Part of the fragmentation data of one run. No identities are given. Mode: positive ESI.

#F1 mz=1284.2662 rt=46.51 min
strong (>30%): 744.650 899.961 1110.883 1148.581 1173.759 1180.003 1209.829 1212.571 1221.862
medium (5-30%): 880.647 981.004 1087.966 1110.040 1219.862 1224.777 1239.874 1247.416 1267.275

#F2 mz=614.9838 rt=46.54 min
strong (>30%): 341.951 363.782 502.845 503.609 571.173
medium (5-30%): 177.184 207.758 221.174 243.296 273.700 313.287 319.719 385.777 407.839 480.843 494.320 494.923 592.932

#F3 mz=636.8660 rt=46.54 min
strong (>30%): 503.111 627.981 628.693
medium (5-30%): 221.124 229.820 273.721 355.016 398.962 504.054 584.215 606.264 619.318 625.802
weak (<5%): 177.111 265.278 383.304 494.540 626.783

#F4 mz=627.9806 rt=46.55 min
strong (>30%): 503.020
medium (5-30%): 133.111 199.194 221.238 243.242 251.773 265.286 354.788 376.883 383.303 398.654 459.056 481.127 494.422 495.141 504.119 584.293 605.969

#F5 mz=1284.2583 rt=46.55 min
strong (>30%): 1209.394 1212.764 1252.252 1253.775 1275.399 1282.111
medium (5-30%): 459.429 1029.323 1079.704 1131.141 1155.073 1193.605 1207.740 1210.224 1250.033 1264.356 1265.276 1266.839

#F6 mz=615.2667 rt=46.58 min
strong (>30%): 503.007 571.091
medium (5-30%): 133.111 177.190 221.282 265.221 273.783 309.364 319.960 341.754 353.257 357.260 363.780 385.985 494.503 518.017 548.903 593.168

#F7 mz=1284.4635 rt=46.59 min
strong (>30%): 1209.516 1260.368
medium (5-30%): 674.030 731.655 840.473 872.739 974.071 1071.868 1110.882 1120.302 1149.845 1218.026 1221.063 1263.673 1269.696 1277.107 1277.855 1282.468

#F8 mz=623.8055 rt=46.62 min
strong (>30%): 615.214
medium (5-30%): 273.829 385.964 502.848 503.600 571.197 593.251 616.179
weak (<5%): 251.818 341.984 363.847

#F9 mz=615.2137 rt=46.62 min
strong (>30%): 503.015
medium (5-30%): 133.127 221.195 229.809 243.297 251.807 273.734 313.299 320.030 341.777 357.289 363.957 385.757 407.805 494.341 570.980 592.951 593.616

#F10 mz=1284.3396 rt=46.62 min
strong (>30%): 1209.573 1262.263 1266.872 1282.227
medium (5-30%): 571.370 647.619 685.721 1072.507 1089.249 1108.718 1193.558 1221.934 1238.361 1238.999 1246.571 1265.218 1266.129 1270.045

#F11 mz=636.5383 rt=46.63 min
strong (>30%): 502.958 628.216
medium (5-30%): 177.052 221.232 229.759 251.716 339.378 354.861 376.982 383.302 503.566 584.251 606.167 619.712 625.710 626.995 629.148
weak (<5%): 494.187

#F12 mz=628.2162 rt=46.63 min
strong (>30%): 503.076
medium (5-30%): 199.194 229.769 251.847 265.239 273.755 339.367 354.803 376.838 396.955 398.883 420.832 459.237 494.331 584.142 606.027 606.774 608.453

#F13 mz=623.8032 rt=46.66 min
strong (>30%): 503.166 614.961 615.660
medium (5-30%): 221.195 273.820 295.826 341.924 357.229 363.984 407.968 570.961 593.256 606.304
weak (<5%): 385.738 504.123 571.706

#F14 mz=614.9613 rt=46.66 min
strong (>30%): 221.262 341.968 502.838
medium (5-30%): 177.195 229.888 265.155 273.807 295.766 313.280 319.950 357.306 363.808 385.755 407.877 494.456 503.600 570.922 593.220

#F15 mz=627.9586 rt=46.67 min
strong (>30%): 221.167 502.840 503.460
medium (5-30%): 177.203 229.868 251.882 265.197 273.884 309.351 317.914 339.308 354.902 383.341 399.009 494.391 513.727 584.089 606.182

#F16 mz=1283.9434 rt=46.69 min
strong (>30%): 356.992 693.600 822.319 1009.764 1014.053 1069.362 1072.033 1072.766 1175.466 1228.863 1235.252 1240.908 1248.272 1264.257 1276.880
medium (5-30%): 563.725 1142.935 1267.185

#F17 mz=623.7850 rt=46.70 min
strong (>30%): 502.954 614.915 615.663
medium (5-30%): 229.801 251.868 273.858 295.849 341.930 357.248 364.004 385.717 408.066 503.582 571.093 593.272 606.293
weak (<5%): 177.209 313.385

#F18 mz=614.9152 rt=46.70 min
strong (>30%): 342.003 502.855 503.488 593.080
medium (5-30%): 177.121 199.207 221.225 229.762 243.232 273.775 313.367 319.910 357.349 363.803 385.650 480.690 494.457 571.166

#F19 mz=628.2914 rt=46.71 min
strong (>30%): 503.145
medium (5-30%): 133.149 199.066 221.196 243.237 265.107 273.846 339.136 354.686 376.947 383.190 398.830 420.874 443.167 471.971 584.043 605.985 606.847

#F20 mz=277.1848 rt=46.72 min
strong (>30%): 217.218 259.021
medium (5-30%): 199.212

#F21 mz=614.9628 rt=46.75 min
strong (>30%): 177.121 342.019 385.979 502.871 503.527 571.185 592.987
medium (5-30%): 133.062 207.806 221.257 229.877 265.302 273.781 313.312 319.841 357.235 363.741 494.270

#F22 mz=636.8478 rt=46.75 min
strong (>30%): 503.082 628.018 628.699
medium (5-30%): 221.210 273.780 376.990 398.913 494.299 504.037 584.203 606.814 619.597 625.474 626.158 627.098
weak (<5%): 339.422 354.714 605.978

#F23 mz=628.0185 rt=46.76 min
strong (>30%): 502.874
medium (5-30%): 221.230 229.756 251.722 295.676 339.160 352.783 354.891 376.816 398.866 494.380 503.491 513.359 514.505 550.668 584.092 603.809 606.081

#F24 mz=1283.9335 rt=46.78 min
strong (>30%): 855.531 1200.500 1277.012 1281.973
medium (5-30%): 273.800 515.165 686.620 860.918 899.081 1130.476 1180.376 1213.588 1221.793 1243.146 1246.514 1247.561 1263.773 1276.262

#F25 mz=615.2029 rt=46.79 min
strong (>30%): 221.154 342.049 502.816 503.464 571.019
medium (5-30%): 177.110 229.827 251.732 265.189 296.005 309.184 313.344 319.822 363.824 385.883 481.055 494.418 592.967

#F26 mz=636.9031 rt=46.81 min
strong (>30%): 502.887 628.030 628.704
medium (5-30%): 177.180 295.809 376.836 398.929 420.978 503.548 583.970 584.781 606.160 619.340 620.168 625.492 626.207 627.279 629.621

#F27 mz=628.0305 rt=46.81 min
strong (>30%): 503.071
medium (5-30%): 133.170 199.201 207.824 221.229 251.750 265.029 273.703 295.720 309.242 353.241 354.933 376.818 383.388 398.763 494.801 513.738 605.851

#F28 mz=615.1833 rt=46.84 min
strong (>30%): 502.791 503.432 593.118
medium (5-30%): 133.140 177.129 221.198 229.815 273.816 295.751 313.347 319.861 341.951 357.402 363.762 385.814 494.373 549.150 571.059

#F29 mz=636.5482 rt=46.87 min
strong (>30%): 503.097 628.148
medium (5-30%): 221.214 273.856 354.710 376.875 383.446 398.736 504.151 584.205 605.914 606.668 619.732 625.683 626.903 629.123
weak (<5%): 420.973 494.206

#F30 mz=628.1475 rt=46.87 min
strong (>30%): 221.215 494.470 502.846 503.543
medium (5-30%): 177.173 243.212 251.729 265.252 273.701 284.282 309.141 355.040 376.737 383.337 398.900 583.841 606.185 608.578

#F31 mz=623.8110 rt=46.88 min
strong (>30%): 503.121 614.948 615.667
medium (5-30%): 229.771 273.887 295.907 313.352 341.830 357.307 363.786 386.003 504.130 571.279 593.223 606.453
weak (<5%): 177.192 605.216

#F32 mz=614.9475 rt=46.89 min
strong (>30%): 341.778 503.102
medium (5-30%): 133.104 177.222 199.230 251.902 265.250 295.827 313.346 317.823 320.003 357.320 363.992 385.962 407.762 494.425 571.002 593.136

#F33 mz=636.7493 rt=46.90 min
strong (>30%): 503.085 628.206
medium (5-30%): 251.753 504.010 584.252 606.207 617.151 619.607 625.712 626.939 629.190
weak (<5%): 339.408 376.961 398.785

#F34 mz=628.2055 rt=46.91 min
strong (>30%): 221.197 494.603 502.907 503.658
medium (5-30%): 177.141 229.759 273.917 309.350 339.144 353.029 354.780 377.007 383.794 458.997 481.221 584.066 605.817 608.434

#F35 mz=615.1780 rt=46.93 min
strong (>30%): 341.957 502.826
medium (5-30%): 177.231 221.274 229.844 251.772 265.285 295.868 309.202 313.362 319.920 363.867 385.979 407.894 495.016 503.533 571.062 593.048

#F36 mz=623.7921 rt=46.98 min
strong (>30%): 615.003 615.679
medium (5-30%): 251.786 273.871 295.681 341.996 363.761 385.770 408.022 502.852 503.575 571.192
weak (<5%): 177.176 221.189 357.330 593.702 606.294 607.215

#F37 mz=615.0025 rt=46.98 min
strong (>30%): 503.013
medium (5-30%): 207.780 221.164 273.801 295.773 313.270 317.691 319.924 341.973 357.223 363.782 385.863 419.416 459.070 480.739 494.436 571.220 593.281

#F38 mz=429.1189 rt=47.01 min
strong (>30%): 235.090
medium (5-30%): 366.237 381.248 382.298 383.816 385.458 409.356 411.363 412.176
weak (<5%): 269.268

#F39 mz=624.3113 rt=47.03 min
strong (>30%): 615.004 615.675
medium (5-30%): 342.039 364.083 385.964 503.106 504.097 571.239 605.271
weak (<5%): 221.174 273.761 295.877 408.018 593.221

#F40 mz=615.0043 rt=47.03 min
strong (>30%): 221.202 503.002
medium (5-30%): 133.111 177.184 243.308 265.173 273.763 313.234 319.959 341.730 357.309 363.808 385.846 494.573 504.043 571.142 592.849 593.573

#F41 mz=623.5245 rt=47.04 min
strong (>30%): 503.071 614.996 615.665
medium (5-30%): 177.230 221.211 229.807 251.820 273.841 313.227 341.781 357.331 363.796 386.048 504.060 571.222 592.962 593.660 606.320

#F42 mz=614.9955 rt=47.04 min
strong (>30%): 341.825 503.098
medium (5-30%): 133.119 177.184 199.203 221.221 229.780 251.906 295.767 309.323 313.262 319.864 357.067 363.923 386.035 494.408 571.084 593.195

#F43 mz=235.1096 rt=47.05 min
strong (>30%): 217.241
medium (5-30%): 191.533
weak (<5%): 199.537

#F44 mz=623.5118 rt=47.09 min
strong (>30%): 502.905 614.970 615.651
medium (5-30%): 177.112 229.784 251.868 295.896 313.391 342.048 363.944 385.836 407.927 503.582 570.883 571.761 593.249 605.302 606.263

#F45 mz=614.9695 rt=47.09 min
strong (>30%): 341.952 503.050 571.097
medium (5-30%): 133.103 177.150 221.150 273.823 295.905 309.291 319.850 357.412 363.703 364.341 385.873 407.886 419.195 494.361 592.912

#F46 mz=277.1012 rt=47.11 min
strong (>30%): 217.190
medium (5-30%): 259.298

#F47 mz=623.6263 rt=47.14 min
strong (>30%): 502.854 615.005 615.714
medium (5-30%): 221.175 251.768 273.780 313.219 341.785 357.325 363.957 385.749 503.566 571.205 593.730 605.338 606.357 607.224 613.953

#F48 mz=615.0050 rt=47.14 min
strong (>30%): 503.076
medium (5-30%): 133.108 221.168 243.309 273.850 295.701 313.203 319.762 341.900 353.342 357.330 363.833 385.818 481.002 494.237 494.899 571.091 593.057

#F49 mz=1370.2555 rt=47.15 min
strong (>30%): 692.285 1341.853 1350.678 1352.718 1354.246 1360.752 1368.065
medium (5-30%): 295.064 690.553 705.838 824.901 912.738 942.575 1235.134 1311.991 1312.897 1353.495 1359.980

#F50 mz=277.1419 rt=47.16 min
strong (>30%): 217.207
medium (5-30%): 259.299
weak (<5%): 218.271

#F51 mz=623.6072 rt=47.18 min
strong (>30%): 503.010 615.035 615.674
medium (5-30%): 221.214 273.816 295.914 341.757 357.303 363.674 368.370 385.932 407.670 504.077 571.215 593.204 605.325 606.637 613.841

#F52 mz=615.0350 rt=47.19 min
strong (>30%): 502.993
medium (5-30%): 177.210 221.106 251.743 273.734 313.322 317.745 319.709 341.791 353.191 357.354 363.738 385.935 407.779 494.758 571.216 593.011 593.652

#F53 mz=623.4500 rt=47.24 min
strong (>30%): 502.969 614.963 615.704
medium (5-30%): 221.167 229.772 273.894 341.984 357.355 364.015 385.982 503.716 571.133 593.729 605.269 606.305 607.117 613.185 614.288

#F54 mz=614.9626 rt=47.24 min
strong (>30%): 251.743 341.877 503.085
medium (5-30%): 133.145 177.088 199.233 221.109 243.161 265.234 309.244 313.336 319.696 357.323 363.877 385.735 480.802 571.248 593.004

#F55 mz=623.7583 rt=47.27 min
strong (>30%): 502.995 615.165
medium (5-30%): 221.237 251.766 341.767 363.914 385.973 407.917 504.103 571.286 605.394 613.170 614.125 616.131
weak (<5%): 273.961 295.920 357.236 606.453

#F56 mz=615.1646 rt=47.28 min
strong (>30%): 342.029 363.923 503.011
medium (5-30%): 207.851 221.228 265.114 273.718 295.724 313.273 317.859 319.924 357.265 407.813 481.741 494.501 503.992 570.951 593.012

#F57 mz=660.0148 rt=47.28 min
strong (>30%): 277.224 406.475 525.051 651.005 651.694
medium (5-30%): 251.864 273.717 341.227 378.087 385.391 399.939 526.121 607.234 629.200 641.477 642.550
weak (<5%): 177.196 339.734

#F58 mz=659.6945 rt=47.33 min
strong (>30%): 525.157 651.269
medium (5-30%): 177.184 221.232 251.761 273.943 277.189 355.712 378.058 385.278 607.167 629.214 641.588 642.472 652.095
weak (<5%): 229.755 399.969 405.907

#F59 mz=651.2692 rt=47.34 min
strong (>30%): 221.178 377.863 524.952
medium (5-30%): 177.196 229.908 243.240 309.293 333.879 341.320 353.306 355.839 399.836 422.059 525.887 585.157 607.251 629.322 635.513

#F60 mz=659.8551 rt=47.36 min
strong (>30%): 525.115 651.060 651.672
medium (5-30%): 177.204 221.119 273.755 277.211 295.799 341.349 356.049 385.338 400.065 406.352 526.071 607.248 628.918 642.647 652.291

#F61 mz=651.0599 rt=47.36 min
strong (>30%): 525.004
medium (5-30%): 207.780 229.857 265.187 309.264 333.965 353.340 355.965 377.830 385.243 397.343 399.715 516.539 526.099 607.248 628.959 635.324 636.553

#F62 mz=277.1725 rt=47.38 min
strong (>30%): 217.103
medium (5-30%): 199.157 231.217

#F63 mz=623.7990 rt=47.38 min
strong (>30%): 615.172
medium (5-30%): 273.909 364.005 503.114 571.322 605.667 606.590 612.817 613.985 616.168
weak (<5%): 251.824 341.741 357.172 385.720 481.152 494.438 593.090 604.858

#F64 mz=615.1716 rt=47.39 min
strong (>30%): 502.809
medium (5-30%): 177.197 199.064 207.780 229.750 243.237 265.235 313.234 342.026 357.348 363.664 386.041 407.988 480.655 494.219 503.495 570.888 606.518

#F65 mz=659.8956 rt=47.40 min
strong (>30%): 650.987 651.702
medium (5-30%): 177.209 221.152 277.139 295.695 341.194 355.952 377.985 385.377 400.105 406.410 524.879 525.621 606.933 607.715 629.203 642.264

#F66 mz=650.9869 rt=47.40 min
strong (>30%): 273.791 356.002 524.930 525.633 629.257
medium (5-30%): 133.125 177.214 207.783 221.204 243.275 251.781 265.133 333.760 341.393 385.177 516.317 606.937 635.473

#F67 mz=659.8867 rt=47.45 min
strong (>30%): 525.120 651.005 651.735
medium (5-30%): 221.235 251.749 277.138 295.778 355.985 377.963 385.446 399.773 406.486 516.685 526.086 607.275 629.616 642.735
weak (<5%): 341.371

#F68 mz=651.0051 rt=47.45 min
strong (>30%): 355.943 378.044 525.056
medium (5-30%): 177.193 199.134 229.810 251.816 265.032 295.718 309.081 317.741 333.715 385.388 516.300 584.869 607.043 629.085 635.454

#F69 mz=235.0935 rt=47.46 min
strong (>30%): 217.191
medium (5-30%): 147.234 163.191

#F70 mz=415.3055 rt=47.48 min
strong (>30%): 133.136 177.150 221.224 327.244
medium (5-30%): 89.101 265.182 283.238 309.270 328.197 371.301 372.310 397.197
weak (<5%): 134.136 178.211 310.355 353.168

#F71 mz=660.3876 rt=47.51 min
strong (>30%): 651.245
medium (5-30%): 277.184 378.021 524.882 525.653 607.289 652.284
weak (<5%): 356.043 650.143

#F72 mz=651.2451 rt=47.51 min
strong (>30%): 525.112
medium (5-30%): 221.201 265.291 273.772 295.825 333.820 341.383 353.179 355.818 377.973 385.414 399.762 421.887 516.391 606.991 607.697 629.163 635.354

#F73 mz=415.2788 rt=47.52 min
strong (>30%): 133.090 177.161 221.153 327.261 371.251
medium (5-30%): 89.097 134.072 175.180 178.161 239.222 265.155 283.217 309.314 328.298 353.311 372.366 397.245
weak (<5%): 223.224

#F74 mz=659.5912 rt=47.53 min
strong (>30%): 651.010 651.739
medium (5-30%): 177.207 221.215 251.761 341.373 355.748 377.981 385.291 399.725 406.300 421.993 516.245 524.879 525.543 607.008 629.249 642.179

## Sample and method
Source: Natrarchaeobius chitinivorans
Instrument: LTQ XL
Study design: Intact polar lipids of halo(alkali)philic archaea from hypersaline lakes were profiled, one run per strain. The design is a survey of lipid composition across species, with no experimental treatment.
Setting: hypersaline lake isolate
Material: archaeal biomass lipid extract
Data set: Lipidome of archaea From Hypersaline Lakes2
Accession: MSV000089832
